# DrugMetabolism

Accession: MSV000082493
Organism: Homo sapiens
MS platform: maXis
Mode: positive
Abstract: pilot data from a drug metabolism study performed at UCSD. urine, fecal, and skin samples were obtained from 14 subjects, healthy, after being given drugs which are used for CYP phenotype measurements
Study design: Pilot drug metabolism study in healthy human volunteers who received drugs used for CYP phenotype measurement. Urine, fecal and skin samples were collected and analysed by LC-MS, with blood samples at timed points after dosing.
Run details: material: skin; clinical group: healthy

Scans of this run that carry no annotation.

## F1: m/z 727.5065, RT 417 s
strong (>30%): 725.587 727.507
medium (5-30%): 214.155 309.279 725.027 725.530
weak (<5%): 115.110 185.133 243.179 310.284 429.286 664.454 724.567 725.834

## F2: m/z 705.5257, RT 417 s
strong (>30%): 115.108 117.088 173.153 175.131 233.174 365.137
medium (5-30%): 99.075 101.093 115.072 137.105 217.178 283.264 349.257 366.143

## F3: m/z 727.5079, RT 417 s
strong (>30%): 727.506
medium (5-30%): 115.108 173.153 309.281 725.034 725.531 725.588
weak (<5%): 117.085 185.134 231.197 243.180 272.194 411.366 552.329

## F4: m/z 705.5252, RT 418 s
strong (>30%): 115.108 117.087 173.152 175.131 233.174 365.137
medium (5-30%): 99.074 101.091 115.071 176.133 283.260 291.218 349.257 366.144

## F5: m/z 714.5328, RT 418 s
strong (>30%): 81.026 115.108 117.087 173.152 185.132 214.155 243.176 272.195
medium (5-30%): 175.131 231.195 232.198 233.177 301.219 371.241

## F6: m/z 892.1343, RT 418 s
strong (>30%): 99.077 101.092 117.090 175.130 186.124 244.167 273.187 302.208 302.712 331.232 505.335 737.503 795.544 888.652

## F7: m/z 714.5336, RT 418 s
strong (>30%): 81.026 115.108 173.152 185.132 214.154 231.194 243.178 272.196
medium (5-30%): 101.092 117.087 175.131 233.175 272.699 301.219

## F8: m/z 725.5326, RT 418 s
strong (>30%): 115.109 117.088 173.151 175.131 214.153 309.279 310.284 551.325 607.392 608.393 663.456 664.465 725.530
medium (5-30%): 723.537

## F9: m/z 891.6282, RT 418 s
strong (>30%): 186.122 215.146 233.174 273.186 302.209 389.249 505.338 621.416 679.461 887.637 888.643 889.637
medium (5-30%): 117.089 506.344

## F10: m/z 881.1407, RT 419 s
strong (>30%): 108.081 117.087 175.132 204.155 233.174 262.196 291.217
medium (5-30%): 99.077 101.095 115.072 137.099 166.128 309.230 329.247

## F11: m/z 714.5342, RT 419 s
strong (>30%): 115.108 117.088 173.153 185.133 214.155 231.196 243.175 272.197
medium (5-30%): 81.026 101.092 175.131 233.176 272.696 301.218

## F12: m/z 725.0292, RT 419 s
strong (>30%): 115.108 173.153 243.178 309.283 607.389 663.451 664.452 725.027
medium (5-30%): 185.131 231.197 272.198 301.229 359.271 495.264

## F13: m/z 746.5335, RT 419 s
strong (>30%): 115.107 173.154 243.172 272.190 309.280
medium (5-30%): 117.087 174.158 175.132 214.153 231.194 289.236 301.218 310.279 717.023

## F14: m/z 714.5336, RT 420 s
strong (>30%): 81.026 115.108 117.087 173.152 185.133 214.155 231.196 243.176 272.196
medium (5-30%): 101.090 174.154 175.131 233.173 301.218

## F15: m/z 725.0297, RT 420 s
strong (>30%): 173.155 214.156 243.175 663.456 664.459 725.031
medium (5-30%): 185.134 231.192 272.197 272.699 309.276 551.332 607.395 722.549

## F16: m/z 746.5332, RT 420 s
strong (>30%): 115.106 173.152 214.157 301.221 309.279
medium (5-30%): 117.087 185.131 232.196 243.175 272.197 301.711 347.280 485.345 743.561

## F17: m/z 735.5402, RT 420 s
strong (>30%): 115.109 117.087 173.152 175.130 233.176 733.502
medium (5-30%): 101.094 203.163 231.191 261.205 349.259 407.305 732.483 733.458

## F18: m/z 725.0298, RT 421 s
strong (>30%): 115.108 173.152 243.173 663.458 725.031
medium (5-30%): 185.133 214.154 231.195 301.212 309.281 495.256 607.386 608.391 664.456

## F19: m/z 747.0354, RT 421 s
strong (>30%): 115.108 117.087 173.152 231.195 243.175 309.279
medium (5-30%): 101.092 214.154 232.200 233.176 272.201 283.264 743.572 744.561

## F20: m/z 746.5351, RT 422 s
strong (>30%): 81.024 115.110 173.152 185.129 214.154 231.193 243.175 272.195 309.278 310.282 743.565
medium (5-30%): 117.087 272.697 744.533

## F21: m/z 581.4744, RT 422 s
strong (>30%): 581.474
medium (5-30%): 411.362
weak (<5%): 121.087 161.124 299.264 313.256 377.302 411.306 412.371 413.389 496.294 510.668 579.459 579.493

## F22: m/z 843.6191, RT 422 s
strong (>30%): 843.616
medium (5-30%): 166.123 175.133 274.207 447.315 505.302 840.607 840.669 841.583 841.626 841.908
weak (<5%): 333.181 592.919 830.104

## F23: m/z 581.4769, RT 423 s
strong (>30%): 581.474
medium (5-30%): 395.366 411.358 579.497
weak (<5%): 149.130 193.194 294.177 309.275 337.097 363.100 396.366 412.368 500.361 544.497

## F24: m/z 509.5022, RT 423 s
strong (>30%): 254.246 282.282 509.508
medium (5-30%): 137.092 169.084 226.217 236.024 253.270 255.252 271.275 283.285 299.305 363.187 426.145

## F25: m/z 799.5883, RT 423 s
strong (>30%): 799.593
medium (5-30%): 108.083 133.081 175.144 177.113 233.171 255.233 291.216 380.743 525.351 795.629 796.623 796.668 797.640

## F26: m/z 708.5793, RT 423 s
strong (>30%): 115.107 117.088 173.153 175.130 233.176 365.137 706.481 708.583
medium (5-30%): 101.090 115.070 291.219 366.137 706.153 706.817

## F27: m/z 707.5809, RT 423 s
strong (>30%): 115.108 117.087 173.152 175.131 707.581
medium (5-30%): 99.078 101.091 115.073 137.105 174.154 231.195 233.174 349.256 365.135

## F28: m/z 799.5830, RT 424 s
strong (>30%): 799.590
medium (5-30%): 117.083 255.234 795.615 796.557 796.634
weak (<5%): 108.083 177.091 438.281 561.482 574.927 779.434 797.062 797.652

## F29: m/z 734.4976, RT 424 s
strong (>30%): 115.108 173.154 175.131 233.176 734.491
medium (5-30%): 117.085 118.093 174.156 215.140 219.133 234.173 261.201 291.215 421.235

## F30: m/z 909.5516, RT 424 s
strong (>30%): 233.177 909.556
medium (5-30%): 99.078 101.091 166.128 253.218 256.241 281.240 291.711 317.849 379.708 860.893 906.671 907.120

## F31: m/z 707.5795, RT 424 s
strong (>30%): 115.108 117.088 173.151 175.130 707.578
medium (5-30%): 99.077 101.094 115.072 166.127 231.198 233.174 291.217 365.136 366.145

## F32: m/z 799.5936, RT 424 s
strong (>30%): 799.591
medium (5-30%): 115.070 795.633 796.628 797.641
weak (<5%): 111.115 175.134 206.128 379.236 448.231 501.294 657.494 796.711 797.935

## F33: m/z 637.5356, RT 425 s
strong (>30%): 637.535
medium (5-30%): 309.270 325.197 635.467 635.550
weak (<5%): 108.091 166.128 260.131 307.267 323.064 337.104 478.790 505.339 634.514

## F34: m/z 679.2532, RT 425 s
strong (>30%): 337.104 365.136
medium (5-30%): 117.086 251.185 283.267 291.216 366.144 676.620 677.481
weak (<5%): 99.073 235.202 389.225 676.590 677.617

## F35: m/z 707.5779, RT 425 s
strong (>30%): 117.088 707.581
medium (5-30%): 115.072 115.109 173.153 175.132 233.174 291.215 365.138
weak (<5%): 99.078 108.083 166.124 176.135 310.280

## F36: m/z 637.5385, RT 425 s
strong (>30%): 637.538
medium (5-30%): 635.467 635.514
weak (<5%): 124.084 153.051 185.187 204.120 274.166 279.082 321.163 365.115 439.348 527.793 635.598

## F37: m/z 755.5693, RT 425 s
strong (>30%): 751.606 752.613 755.568
medium (5-30%): 149.128 209.029 219.091 255.230 337.234 495.439 565.033 752.504 753.504 753.547 753.620

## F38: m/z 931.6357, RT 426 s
strong (>30%): 929.670 931.649
medium (5-30%): 95.084 99.078 115.079 133.088 175.135 389.262 442.381 536.337 555.346 807.527 928.713 929.159

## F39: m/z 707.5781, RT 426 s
strong (>30%): 707.577
medium (5-30%): 108.082 115.073 115.106 117.088 173.152 175.133 233.175 365.137 366.136
weak (<5%): 137.103 264.180 292.227 349.256

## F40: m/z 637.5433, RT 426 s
strong (>30%): 637.536
weak (<5%): 161.044 169.032 188.103 291.016 359.360 399.096 401.095 493.270 616.585 634.467 634.514 634.578 635.499

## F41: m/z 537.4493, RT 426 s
strong (>30%): 537.449
medium (5-30%): 277.224 282.277 283.278 299.305 300.307 475.300 489.798 490.795 494.309 520.519 535.379
weak (<5%): 421.218 535.271

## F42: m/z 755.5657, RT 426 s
strong (>30%): 751.604 752.618 755.563
medium (5-30%): 115.109 239.199 255.236 256.232 262.252 281.250 736.599 752.532 753.501 753.604 754.055

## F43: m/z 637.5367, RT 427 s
strong (>30%): 637.540
medium (5-30%): 217.109 311.297 635.486
weak (<5%): 189.089 215.149 219.190 253.109 262.134 273.096 325.199 542.300 618.643 635.552

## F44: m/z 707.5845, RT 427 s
strong (>30%): 365.137 707.579
medium (5-30%): 117.088 173.149 175.131 233.174 366.137
weak (<5%): 99.077 108.082 166.123 204.151 234.173 447.287 705.490

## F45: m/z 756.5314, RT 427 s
strong (>30%): 756.533
medium (5-30%): 117.086 214.155 243.181 256.234 262.253 272.196 301.214 411.372 575.560 752.602 753.541 753.605 754.044

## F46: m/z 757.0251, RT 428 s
strong (>30%): 757.030
medium (5-30%): 301.215 753.582 754.046 754.555 754.607
weak (<5%): 173.147 197.080 239.196 411.361 631.997 736.592 754.110 755.048

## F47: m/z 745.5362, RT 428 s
strong (>30%): 117.089 173.151 214.152 272.195 289.242 309.280
medium (5-30%): 81.027 101.096 115.104 159.135 174.156 185.132 272.696 742.003

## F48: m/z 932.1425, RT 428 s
strong (>30%): 929.672 932.145
medium (5-30%): 174.071 186.120 224.172 273.185 281.248 302.206 411.362 900.899 928.703 929.176 930.166 930.633

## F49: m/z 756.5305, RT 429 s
strong (>30%): 756.530
medium (5-30%): 754.057 754.553
weak (<5%): 115.111 173.153 214.157 231.195 302.204 330.247 359.261 597.428 645.864 752.613 753.601

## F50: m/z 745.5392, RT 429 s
strong (>30%): 115.110 173.153 185.134 214.160 243.174 309.281
medium (5-30%): 99.077 117.087 175.136 233.172 272.195 272.705 289.234 742.001

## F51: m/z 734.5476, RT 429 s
strong (>30%): 115.107 117.087 173.153 175.129
medium (5-30%): 115.073 157.126 174.155 186.121 203.166 227.202 231.192 233.172 731.534 732.537

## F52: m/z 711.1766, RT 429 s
strong (>30%): 707.575 708.580
medium (5-30%): 99.077 108.082 117.087 137.101 166.127 175.129 177.119 233.174 255.232 365.137 563.382 709.586

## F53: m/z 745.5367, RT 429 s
strong (>30%): 115.107 117.089 173.153 185.132 214.156 243.175 272.198
medium (5-30%): 81.025 175.130 231.195 233.173 301.221 309.286 742.011

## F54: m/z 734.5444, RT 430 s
strong (>30%): 115.109 117.087 173.154 175.131
medium (5-30%): 101.093 115.070 116.113 174.148 176.137 204.158 233.173 234.179 291.214 292.218

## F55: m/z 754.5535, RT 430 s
strong (>30%): 173.155 231.198 243.175 751.605 752.606 754.557
medium (5-30%): 115.108 131.086 214.154 227.200 233.179 330.237 750.397 752.528

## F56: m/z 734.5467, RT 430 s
strong (>30%): 115.108 117.087 173.151 175.130 233.176
medium (5-30%): 99.079 101.093 115.072 116.112 174.156 215.150 231.196 291.217 407.303

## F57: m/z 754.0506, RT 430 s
strong (>30%): 173.151 751.600 751.639 754.051
medium (5-30%): 115.109 117.088 174.156 175.134 185.133 214.158 227.201 233.174 274.166 747.049

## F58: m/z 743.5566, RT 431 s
strong (>30%): 115.108 117.087 173.151 185.134 214.154 231.194 233.178 243.177 272.198
medium (5-30%): 81.026 227.202 301.213 741.503 742.008

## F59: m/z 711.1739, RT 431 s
strong (>30%): 707.580 708.578
medium (5-30%): 108.083 115.071 117.088 137.106 166.124 175.131 233.179 244.165 256.233 365.137 366.141 709.582

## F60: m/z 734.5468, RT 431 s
strong (>30%): 115.108 117.087 173.152 175.131 233.175
medium (5-30%): 99.078 101.094 115.070 174.157 176.132 186.121 203.161 231.196 291.215
